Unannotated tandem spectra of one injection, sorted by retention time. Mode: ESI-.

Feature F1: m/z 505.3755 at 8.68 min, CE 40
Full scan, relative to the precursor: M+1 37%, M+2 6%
          mz       I(rel)
-------------------------
      59.013          999
     445.353           66

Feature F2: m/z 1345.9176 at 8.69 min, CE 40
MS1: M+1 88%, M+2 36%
          mz       I(rel)
-------------------------
      96.968           59
     152.995          561
     227.201          471
     253.217          999
     281.249          337
     363.195           97
     389.210          181
     407.220           52
     417.242           52
     617.420          253
     643.434          120
     645.450          117
     671.467          229
    1345.917          877

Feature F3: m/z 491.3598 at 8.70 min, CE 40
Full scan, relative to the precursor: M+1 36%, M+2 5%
          mz       I(rel)
-------------------------
      60.401          215
      68.687          199
      82.301          264
     133.206          250
     301.789          999
     380.858          259

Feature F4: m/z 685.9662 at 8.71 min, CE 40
          mz       I(rel)
-------------------------
      78.958          107
     152.995          148
     153.820           47
     199.144           42
     204.083           42
     253.217          999
     254.220          161
     281.248          399
     282.252           66
     315.696           48
     362.820           40
     389.211          168
     615.734           43
     657.685           46

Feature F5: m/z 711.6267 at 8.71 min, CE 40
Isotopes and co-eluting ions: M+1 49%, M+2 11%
          mz       I(rel)
-------------------------
      61.987          999

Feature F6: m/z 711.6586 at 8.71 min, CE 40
          mz       I(rel)
-------------------------
      61.987          999

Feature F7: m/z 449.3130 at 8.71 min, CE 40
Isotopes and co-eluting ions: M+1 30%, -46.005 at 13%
          mz       I(rel)
-------------------------
      71.775          555
     178.139          614
     301.784          999
     393.263          671

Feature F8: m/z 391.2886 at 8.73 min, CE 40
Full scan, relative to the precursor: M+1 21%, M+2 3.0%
          mz       I(rel)
-------------------------
      59.013          999

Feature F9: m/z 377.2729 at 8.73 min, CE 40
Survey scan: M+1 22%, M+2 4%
          mz       I(rel)
-------------------------
      77.778          317
      85.295          330
      95.847          301
      97.595          287
     245.644          321
     263.716          388
     296.329          316
     301.796          999

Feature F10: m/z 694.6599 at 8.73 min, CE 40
          mz       I(rel)
-------------------------
      59.013          624
     237.223           96
     301.798           61
     349.348           67
     366.375           46
     392.389          305
     648.631          999

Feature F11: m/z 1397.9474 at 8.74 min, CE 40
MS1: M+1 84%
          mz       I(rel)
-------------------------
      96.968           64
     152.995          610
     253.217          989
     279.233          463
     281.248          298
     301.788           60
     389.210          196
     407.220           56
     415.225          105
     643.434          161
     669.451          277
     671.467          241
     697.483          157
    1397.946          999

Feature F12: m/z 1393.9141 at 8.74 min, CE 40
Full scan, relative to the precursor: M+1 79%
          mz       I(rel)
-------------------------
     152.995          281
     253.217          859
     254.944           53
     281.249          229
     801.409           52
     829.446           45
    1393.914          999

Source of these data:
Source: Homo sapiens; Rickettsia parkeri
Instrument: Thermo Q Exactive HF hybrid Orbitrap
Time: 4 days
Strain: A549
Material: A549 cells
Treatment: Rickettsia parkeri infection
Study: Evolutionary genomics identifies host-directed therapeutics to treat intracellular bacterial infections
